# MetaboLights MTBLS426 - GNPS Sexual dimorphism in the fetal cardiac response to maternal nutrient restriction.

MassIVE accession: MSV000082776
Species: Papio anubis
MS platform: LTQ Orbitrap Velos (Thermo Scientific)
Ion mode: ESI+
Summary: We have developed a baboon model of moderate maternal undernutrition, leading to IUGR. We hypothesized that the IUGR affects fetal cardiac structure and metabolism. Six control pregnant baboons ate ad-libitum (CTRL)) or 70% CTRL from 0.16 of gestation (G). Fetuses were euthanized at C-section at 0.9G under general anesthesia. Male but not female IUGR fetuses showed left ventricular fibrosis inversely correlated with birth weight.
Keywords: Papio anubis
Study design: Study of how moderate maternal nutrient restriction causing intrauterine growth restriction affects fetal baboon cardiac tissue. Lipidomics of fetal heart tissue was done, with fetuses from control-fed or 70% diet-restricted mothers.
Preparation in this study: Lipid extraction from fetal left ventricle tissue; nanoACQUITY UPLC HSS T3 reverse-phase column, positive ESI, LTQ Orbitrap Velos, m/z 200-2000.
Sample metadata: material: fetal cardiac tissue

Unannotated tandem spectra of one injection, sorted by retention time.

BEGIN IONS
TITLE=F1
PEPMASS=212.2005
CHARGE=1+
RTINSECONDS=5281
195.062 21
194.152 100
189.003 4
176.217 6
171.164 8
170.136 19
168.164 11
155.165 22
152.156 33
148.032 8
141.160 46
140.079 12
137.121 11
135.118 8
125.990 8
125.088 8
123.103 6
110.977 8
81.087 8
60.009 4
END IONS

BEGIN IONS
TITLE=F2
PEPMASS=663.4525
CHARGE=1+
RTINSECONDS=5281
663.461 2
607.390 19
551.328 68
495.265 100
439.203 13
END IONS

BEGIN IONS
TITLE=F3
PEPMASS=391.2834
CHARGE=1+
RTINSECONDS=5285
373.384 7
279.124 100
260.962 16
166.941 24
148.962 99
113.032 35
71.007 12
END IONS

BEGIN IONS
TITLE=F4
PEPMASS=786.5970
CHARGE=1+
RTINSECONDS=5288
769.027 4
768.211 3
743.710 7
727.643 6
726.868 5
701.458 2
645.592 5
183.986 100
END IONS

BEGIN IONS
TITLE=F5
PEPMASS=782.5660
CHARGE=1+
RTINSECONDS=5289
724.638 8
723.591 100
600.573 3
599.649 22
537.682 2
523.670 3
184.043 13
END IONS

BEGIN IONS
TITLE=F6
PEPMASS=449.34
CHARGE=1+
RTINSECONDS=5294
274.025 33
271.960 36
224.981 44
187.807 28
179.026 70
163.181 33
149.023 100
138.000 67
END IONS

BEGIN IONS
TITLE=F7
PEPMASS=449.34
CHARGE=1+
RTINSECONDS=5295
440.675 7
432.453 11
431.437 100
430.513 10
419.291 10
401.476 7
393.353 8
391.347 27
389.343 23
388.657 8
376.357 7
369.339 9
361.284 8
321.228 9
309.255 23
308.254 31
291.200 35
290.226 22
289.284 18
267.272 10
262.046 7
85.078 13
END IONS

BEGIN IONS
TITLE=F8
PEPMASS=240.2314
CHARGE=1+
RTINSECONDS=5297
223.233 21
222.250 60
211.992 6
206.250 6
199.991 11
197.251 4
194.234 6
182.039 80
181.102 100
180.087 77
179.169 6
168.206 6
166.034 13
165.103 5
142.111 4
140.184 12
139.112 5
134.037 7
111.049 6
109.122 5
100.036 20
97.108 5
END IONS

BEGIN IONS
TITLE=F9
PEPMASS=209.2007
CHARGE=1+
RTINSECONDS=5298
192.158 5
191.051 100
181.079 6
173.070 9
167.969 10
167.105 16
166.083 8
165.143 10
149.052 16
139.145 14
124.959 6
123.995 6
100.071 3
98.948 6
97.073 5
END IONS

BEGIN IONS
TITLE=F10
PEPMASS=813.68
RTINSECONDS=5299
796.775 4
795.870 27
795.116 3
771.757 11
770.836 4
755.648 16
754.647 15
753.780 10
728.776 2
691.747 2
673.660 15
571.577 3
559.733 2
557.792 4
529.408 4
508.539 3
184.036 100
END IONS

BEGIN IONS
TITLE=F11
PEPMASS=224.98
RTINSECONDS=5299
224.979 100
207.976 1
197.080 1
196.966 1
184.967 1
183.113 1
179.027 2
166.957 14
164.922 1
162.000 2
138.000 3
108.904 1
END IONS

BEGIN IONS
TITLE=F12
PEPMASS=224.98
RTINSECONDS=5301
208.140 12
207.168 100
196.975 15
193.040 8
184.020 31
182.985 24
182.085 12
179.006 56
165.177 7
164.045 23
153.091 4
143.111 10
140.957 6
125.101 4
123.109 9
122.044 3
113.130 10
84.997 9
END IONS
